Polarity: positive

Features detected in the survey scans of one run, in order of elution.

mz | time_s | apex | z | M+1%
159.967 | 347 | 1.0e1 | - | -
186.958 | 350 | 3.6e1 | - | -
111.519 | 350 | 9.1e0 | - | -
143.959 | 350 | 7.1e0 | - | -
149.957 | 351 | 7.1e0 | - | -
169.984 | 352 | 1.7e1 | - | -
100.508 | 352 | 1.5e1 | - | -
111.524 | 352 | 8.1e0 | - | -
112.019 | 352 | 2.2e1 | - | -
1209.633 | 352 | 8.1e0 | - | -
111.987 | 353 | 2.2e1 | - | -
158.005 | 354 | 1.7e1 | - | -
171.996 | 355 | 1.2e1 | - | -
121.030 | 355 | 1.1e1 | - | -
117.935 | 356 | 7.1e0 | - | -
1023.335 | 357 | 1.1e1 | - | -
169.979 | 357 | 1.6e1 | - | -
156.973 | 358 | 1.3e1 | - | -
102.017 | 358 | 8.1e0 | - | -
186.963 | 359 | 3.4e1 | - | -
112.963 | 359 | 1.3e1 | - | -
138.985 | 359 | 7.5e0 | - | -
211.137 | 360 | 2.3e1 | - | -
186.960 | 361 | 4.1e1 | - | -
158.003 | 361 | 1.6e1 | - | -
112.016 | 361 | 3.3e1 | - | -
145.937 | 362 | 1.8e1 | - | -
699.212 | 362 | 3.4e1 | - | -
114.976 | 362 | 1.0e1 | - | -
1705.088 | 363 | 7.4e0 | - | -
110.022 | 364 | 2.0e1 | - | -
159.965 | 364 | 1.3e1 | - | -
115.967 | 364 | 1.6e1 | - | -
660.202 | 364 | 1.2e1 | - | -
156.968 | 365 | 1.4e1 | - | -
159.969 | 365 | 1.3e1 | - | -
102.017 | 365 | 9.1e0 | - | -
158.003 | 365 | 1.7e1 | - | -
149.960 | 365 | 1.0e1 | - | -
111.982 | 366 | 2.2e1 | - | -
112.962 | 366 | 1.5e1 | - | -
117.961 | 366 | 1.2e1 | - | -
690.221 | 367 | 2.1e1 | - | -
331.086 | 367 | 1.5e1 | - | -
112.519 | 367 | 7.1e0 | - | -
124.961 | 368 | 7.1e0 | - | -
689.215 | 369 | 5.4e1 | - | -
182.980 | 369 | 2.2e1 | - | -
110.018 | 369 | 1.4e1 | - | -
154.996 | 370 | 2.1e1 | - | -
102.094 | 371 | 1.8e1 | - | -
114.975 | 371 | 1.3e1 | - | -
149.954 | 372 | 1.4e1 | - | -
184.986 | 372 | 1.0e1 | - | -
342.314 | 373 | 2.3e1 | - | -
100.511 | 373 | 2.2e1 | - | -
111.984 | 373 | 2.0e1 | - | -
659.228 | 374 | 8.1e0 | - | -
139.983 | 374 | 1.5e1 | - | -
142.962 | 375 | 1.0e1 | - | -
169.981 | 376 | 1.6e1 | - | -
172.003 | 376 | 1.2e1 | - | -
140.990 | 376 | 7.1e0 | - | -
689.225 | 377 | 2.7e1 | - | -
126.961 | 378 | 8.1e0 | - | -
430.140 | 379 | 2.4e1 | - | -
114.971 | 379 | 1.1e1 | - | -
241.890 | 379 | 1.1e1 | - | -
186.960 | 380 | 4.2e1 | - | -
113.018 | 380 | 1.0e1 | - | -
130.007 | 380 | 9.1e0 | - | -
669.197 | 380 | 1.5e1 | - | -
171.994 | 381 | 1.6e1 | - | -
115.965 | 381 | 2.1e1 | - | -
130.013 | 381 | 1.0e1 | - | -
154.997 | 382 | 2.5e1 | - | -
158.007 | 382 | 1.3e1 | - | -
156.969 | 382 | 1.2e1 | - | -
111.521 | 382 | 8.1e0 | - | -
143.042 | 383 | 9.2e0 | - | -
303.890 | 383 | 7.1e0 | - | -
145.938 | 383 | 2.1e1 | - | -
111.521 | 383 | 8.1e0 | - | -
149.956 | 384 | 1.1e1 | - | -
478.164 | 384 | 8.7e0 | - | -
100.512 | 384 | 1.5e1 | - | -
117.965 | 386 | 1.0e1 | - | -
100.508 | 386 | 1.4e1 | - | -
269.136 | 387 | 8.1e0 | - | -
159.971 | 387 | 2.3e1 | - | -
113.014 | 387 | 8.1e0 | - | -
139.992 | 388 | 1.3e1 | - | -
156.978 | 388 | 1.2e1 | - | -
419.099 | 388 | 2.9e1 | - | -
182.982 | 388 | 1.6e1 | - | -
111.519 | 388 | 7.4e0 | - | -
186.962 | 389 | 4.6e1 | - | -
117.933 | 389 | 1.0e1 | - | -
111.964 | 389 | 9.0e0 | - | -
145.931 | 389 | 1.1e1 | - | -
730.240 | 389 | 7.1e0 | - | -
128.956 | 390 | 5.7e1 | - | -
130.007 | 390 | 1.1e1 | - | -
154.996 | 391 | 2.2e1 | - | -
100.511 | 392 | 1.7e1 | - | -
158.003 | 392 | 1.6e1 | - | -
143.968 | 392 | 1.5e1 | - | -
111.986 | 393 | 2.7e1 | - | -
110.021 | 393 | 2.2e1 | - | -
169.982 | 395 | 1.6e1 | - | -
155.001 | 396 | 2.2e1 | - | -
208.949 | 396 | 9.1e0 | - | -
186.962 | 397 | 5.0e1 | - | -
115.966 | 397 | 2.2e1 | - | -
145.936 | 397 | 2.1e1 | - | -
303.894 | 398 | 8.7e0 | - | -
143.960 | 398 | 8.6e0 | - | -
154.993 | 399 | 2.1e1 | - | -
139.987 | 399 | 1.6e1 | - | -
184.980 | 399 | 1.2e1 | - | -
114.973 | 399 | 1.1e1 | - | -
124.955 | 399 | 7.1e0 | - | -
185.983 | 400 | 8.1e0 | - | -
143.039 | 400 | 8.1e0 | - | -
110.018 | 401 | 1.9e1 | - | -
100.507 | 401 | 1.2e1 | - | -
149.949 | 401 | 7.7e0 | - | -
158.010 | 402 | 1.6e1 | - | -
156.966 | 402 | 1.5e1 | - | -
117.939 | 404 | 1.0e1 | - | -
112.520 | 405 | 1.1e1 | - | -
158.004 | 405 | 1.8e1 | - | -
102.096 | 406 | 1.4e1 | - | -
130.008 | 406 | 9.1e0 | - | -
114.976 | 408 | 9.1e0 | - | -
126.960 | 408 | 8.1e0 | - | -
258.888 | 408 | 1.1e1 | - | -
139.990 | 409 | 2.1e1 | - | -
159.972 | 409 | 1.6e1 | - | -
115.966 | 409 | 2.2e1 | - | -
154.994 | 410 | 2.2e1 | - | -
130.011 | 411 | 7.1e0 | - | -
169.983 | 411 | 1.5e1 | - | -
169.980 | 415 | 2.4e1 | - | -
156.972 | 415 | 1.3e1 | - | -
201.009 | 415 | 1.2e1 | - | -
115.969 | 416 | 2.0e1 | - | -
100.507 | 416 | 1.9e1 | - | -
139.987 | 416 | 1.9e1 | - | -
171.995 | 416 | 1.4e1 | - | -
126.963 | 416 | 1.2e1 | - | -
156.968 | 417 | 9.9e0 | - | -
241.890 | 417 | 1.4e1 | - | -
113.015 | 417 | 8.1e0 | - | -
182.980 | 418 | 1.8e1 | - | -
100.013 | 418 | 7.1e0 | - | -
128.955 | 419 | 6.0e1 | - | -
111.523 | 419 | 1.0e1 | - | -
112.961 | 419 | 1.7e1 | - | -
149.960 | 420 | 9.5e0 | - | -
165.988 | 420 | 7.5e0 | - | -
102.013 | 420 | 7.1e0 | - | -
102.093 | 421 | 1.6e1 | - | -
497.141 | 422 | 1.7e1 | - | -
169.979 | 422 | 1.6e1 | - | -
111.985 | 423 | 2.0e1 | - | -
158.006 | 423 | 1.9e1 | - | -
171.992 | 424 | 1.8e1 | - | -
113.013 | 424 | 1.0e1 | - | -
171.997 | 425 | 1.7e1 | - | -
155.000 | 425 | 2.3e1 | - | -
333.101 | 425 | 9.1e0 | - | -
332.091 | 426 | 4.5e1 | - | -
241.885 | 426 | 1.4e1 | - | -
184.982 | 426 | 1.3e1 | - | -
143.962 | 426 | 1.3e1 | - | -
128.953 | 426 | 5.7e1 | - | -
139.991 | 426 | 2.5e1 | - | -
186.963 | 427 | 4.8e1 | - | -
112.964 | 427 | 1.4e1 | - | -
111.982 | 428 | 2.8e1 | - | -
843.247 | 428 | 3.6e1 | - | -
515.162 | 429 | 5.6e1 | - | -
149.133 | 429 | 4.7e1 | - | -
385.162 | 429 | 4.4e1 | - | -
102.093 | 429 | 1.7e1 | - | -
374.291 | 429 | 4.6e1 | - | -
133.102 | 429 | 2.0e1 | - | -
839.293 | 429 | 1.1e1 | - | -
352.231 | 430 | 3.7e1 | - | -
307.093 | 430 | 3.2e1 | - | -
112.959 | 430 | 2.1e1 | - | -
107.083 | 430 | 9.1e0 | - | -
201.002 | 430 | 7.6e0 | - | -
367.194 | 430 | 1.7e1 | - | -
852.282 | 430 | 1.0e1 | - | -
294.220 | 431 | 4.2e1 | - | -
196.139 | 431 | 1.1e1 | - | -
681.427 | 431 | 8.1e0 | - | -
360.281 | 431 | 2.7e1 | - | -
169.982 | 431 | 1.9e1 | - | -
149.952 | 431 | 7.1e0 | - | -
111.522 | 432 | 1.3e1 | - | -
115.968 | 433 | 2.1e1 | - | -
114.971 | 434 | 1.3e1 | - | -
171.998 | 434 | 1.4e1 | - | -
112.519 | 434 | 8.1e0 | - | -
158.008 | 435 | 1.6e1 | - | -
182.986 | 436 | 2.0e1 | - | -
139.986 | 436 | 1.2e1 | - | -
241.891 | 437 | 1.9e1 | - | -
156.969 | 437 | 1.2e1 | - | -
126.956 | 437 | 7.1e0 | - | -
527.162 | 437 | 5.7e1 | 1 | 37
169.981 | 438 | 1.7e1 | - | -
112.963 | 438 | 1.4e1 | - | -
113.016 | 438 | 8.1e0 | - | -
111.517 | 439 | 1.0e1 | - | -
184.982 | 439 | 1.0e1 | - | -
117.964 | 439 | 1.0e1 | - | -
186.961 | 440 | 4.8e1 | - | -
155.001 | 441 | 1.9e1 | - | -
117.936 | 441 | 1.0e1 | - | -
131.969 | 441 | 7.1e0 | - | -
139.990 | 442 | 2.3e1 | - | -
112.959 | 442 | 1.8e1 | - | -
111.519 | 442 | 1.1e1 | - | -
115.965 | 443 | 2.1e1 | - | -
111.524 | 444 | 1.0e1 | - | -
159.968 | 445 | 1.8e1 | - | -
113.019 | 445 | 1.2e1 | - | -
241.884 | 447 | 1.5e1 | - | -
125.974 | 447 | 7.1e0 | - | -
154.995 | 447 | 1.7e1 | - | -
171.997 | 447 | 1.6e1 | - | -
139.995 | 447 | 1.0e1 | - | -
139.028 | 447 | 8.1e0 | - | -
111.985 | 448 | 3.3e1 | - | -
184.984 | 448 | 1.3e1 | - | -
115.968 | 449 | 2.5e1 | - | -
145.935 | 449 | 1.5e1 | - | -
102.094 | 449 | 1.4e1 | - | -
236.943 | 450 | 1.1e1 | - | -
147.117 | 450 | 2.0e1 | - | -
112.519 | 450 | 8.3e0 | - | -
165.129 | 451 | 3.0e1 | 1 | 17
143.958 | 451 | 1.3e1 | - | -
182.986 | 451 | 1.7e1 | - | -
323.090 | 451 | 1.7e1 | - | -
130.008 | 451 | 9.1e0 | - | -
141.001 | 451 | 7.1e0 | - | -
169.978 | 452 | 1.8e1 | - | -
114.971 | 452 | 1.1e1 | - | -
145.927 | 452 | 1.1e1 | - | -
100.014 | 452 | 8.1e0 | - | -
112.520 | 453 | 8.1e0 | - | -
612.315 | 453 | 1.1e1 | - | -
149.135 | 455 | 5.7e1 | - | -
385.176 | 455 | 5.6e1 | - | -
717.422 | 455 | 2.4e1 | - | -
213.154 | 455 | 2.3e1 | - | -
159.122 | 455 | 2.1e1 | - | -
151.111 | 455 | 1.0e1 | - | -
154.997 | 456 | 2.6e1 | - | -
111.982 | 456 | 2.2e1 | - | -
100.510 | 456 | 2.1e1 | - | -
267.076 | 456 | 2.8e1 | - | -
172.000 | 456 | 1.7e1 | - | -
171.104 | 456 | 1.3e1 | - | -
150.140 | 456 | 7.1e0 | - | -
186.962 | 457 | 3.7e1 | - | -
177.129 | 457 | 2.6e1 | - | -
387.178 | 457 | 3.3e1 | - | -
113.016 | 457 | 8.1e0 | - | -
137.989 | 458 | 8.1e0 | - | -
135.116 | 458 | 1.4e1 | - | -
102.092 | 459 | 1.6e1 | - | -
114.975 | 459 | 1.3e1 | - | -
130.007 | 459 | 8.1e0 | - | -
100.508 | 459 | 1.4e1 | - | -
121.102 | 461 | 9.1e0 | - | -
269.088 | 462 | 5.8e1 | - | -
197.155 | 463 | 5.9e1 | - | -
483.241 | 463 | 3.3e1 | - | -
273.089 | 463 | 1.6e1 | - | -
159.967 | 463 | 1.2e1 | - | -
111.521 | 465 | 1.4e1 | - | -
145.948 | 465 | 2.0e1 | - | -
156.976 | 466 | 1.5e1 | - | -
184.982 | 466 | 1.6e1 | - | -
112.961 | 467 | 1.5e1 | - | -
182.989 | 467 | 1.2e1 | - | -
154.998 | 467 | 2.7e1 | - | -
201.007 | 468 | 1.2e1 | - | -
169.981 | 468 | 1.9e1 | - | -
102.015 | 469 | 9.1e0 | - | -
128.952 | 469 | 5.6e1 | - | -
128.956 | 470 | 5.8e1 | - | -
115.967 | 470 | 3.0e1 | - | -
130.009 | 470 | 8.1e0 | - | -
113.016 | 470 | 8.3e0 | - | -
158.008 | 471 | 2.0e1 | - | -
126.963 | 472 | 9.1e0 | - | -
117.933 | 472 | 8.1e0 | - | -
303.894 | 472 | 1.0e1 | - | -
100.009 | 473 | 7.1e0 | - | -
111.984 | 473 | 2.8e1 | - | -
156.969 | 474 | 1.4e1 | - | -
176.972 | 474 | 9.1e0 | - | -
114.970 | 475 | 1.5e1 | - | -
171.997 | 477 | 1.6e1 | - | -
145.932 | 477 | 1.5e1 | - | -
158.008 | 478 | 1.6e1 | - | -
241.886 | 479 | 1.9e1 | - | -
113.016 | 480 | 9.1e0 | - | -
114.977 | 480 | 1.0e1 | - | -
140.994 | 481 | 9.1e0 | - | -
100.509 | 481 | 2.0e1 | - | -
156.965 | 481 | 1.1e1 | - | -
112.963 | 483 | 1.6e1 | - | -
102.094 | 483 | 1.9e1 | - | -
111.519 | 483 | 1.2e1 | - | -
143.967 | 484 | 1.5e1 | - | -
557.168 | 485 | 2.0e1 | - | -
158.004 | 486 | 1.7e1 | - | -
303.884 | 486 | 9.9e0 | - | -
112.519 | 487 | 1.2e1 | - | -
126.959 | 487 | 9.1e0 | - | -
117.938 | 488 | 1.2e1 | - | -
100.015 | 488 | 9.1e0 | - | -
111.990 | 489 | 2.2e1 | - | -
114.976 | 489 | 1.6e1 | - | -
110.021 | 490 | 3.0e1 | - | -
154.998 | 491 | 2.1e1 | - | -
145.929 | 491 | 1.3e1 | - | -
130.006 | 491 | 7.1e0 | - | -
115.965 | 493 | 2.3e1 | - | -
111.985 | 493 | 2.2e1 | - | -
184.984 | 493 | 1.4e1 | - | -
155.000 | 494 | 2.1e1 | - | -
117.933 | 494 | 8.1e0 | - | -
175.146 | 494 | 7.1e0 | - | -
100.010 | 495 | 7.1e0 | - | -
112.959 | 496 | 1.6e1 | - | -
139.993 | 497 | 3.1e1 | - | -
145.935 | 497 | 1.7e1 | - | -
171.997 | 497 | 1.6e1 | - | -
127.976 | 497 | 7.9e0 | - | -
112.516 | 497 | 7.1e0 | - | -
100.510 | 498 | 2.6e1 | - | -
112.963 | 499 | 2.0e1 | - | -
159.965 | 499 | 1.8e1 | - | -
143.959 | 499 | 1.2e1 | - | -
126.960 | 499 | 1.1e1 | - | -
211.167 | 499 | 9.1e0 | - | -
110.519 | 499 | 8.1e0 | - | -
171.997 | 500 | 1.6e1 | - | -
113.019 | 500 | 8.1e0 | - | -
142.966 | 500 | 9.1e0 | - | -
241.888 | 501 | 1.9e1 | - | -
102.092 | 501 | 1.3e1 | - | -
186.961 | 501 | 5.7e1 | - | -
169.977 | 502 | 1.9e1 | - | -
139.026 | 502 | 1.1e1 | - | -
130.009 | 502 | 9.1e0 | - | -
149.956 | 505 | 7.1e0 | - | -
154.996 | 505 | 2.8e1 | - | -
201.013 | 506 | 1.3e1 | - | -
113.013 | 506 | 1.1e1 | - | -
153.979 | 506 | 9.5e0 | - | -
182.982 | 507 | 1.9e1 | - | -
111.985 | 507 | 2.8e1 | - | -
117.938 | 507 | 9.0e0 | - | -
142.962 | 508 | 8.1e0 | - | -
112.017 | 508 | 5.6e1 | - | -
100.011 | 508 | 8.1e0 | - | -
156.969 | 509 | 1.6e1 | - | -
117.963 | 509 | 1.2e1 | - | -
113.062 | 509 | 8.1e0 | - | -
102.015 | 509 | 7.5e0 | - | -
111.980 | 509 | 2.7e1 | - | -
171.151 | 509 | 8.1e0 | - | -
101.070 | 509 | 8.1e0 | - | -
265.104 | 510 | 1.3e1 | - | -
140.999 | 510 | 1.2e1 | - | -
100.510 | 511 | 2.3e1 | - | -
114.970 | 511 | 1.2e1 | - | -
110.019 | 512 | 3.4e1 | - | -
115.969 | 512 | 2.3e1 | - | -
201.011 | 513 | 1.2e1 | - | -
112.956 | 514 | 1.4e1 | - | -
145.935 | 514 | 2.1e1 | - | -
156.975 | 516 | 1.4e1 | - | -
243.887 | 516 | 9.1e0 | - | -
155.000 | 517 | 2.5e1 | - | -
241.884 | 517 | 2.2e1 | - | -
143.040 | 517 | 7.1e0 | - | -
303.893 | 518 | 1.2e1 | - | -
115.966 | 519 | 2.6e1 | - | -
154.993 | 519 | 2.5e1 | - | -
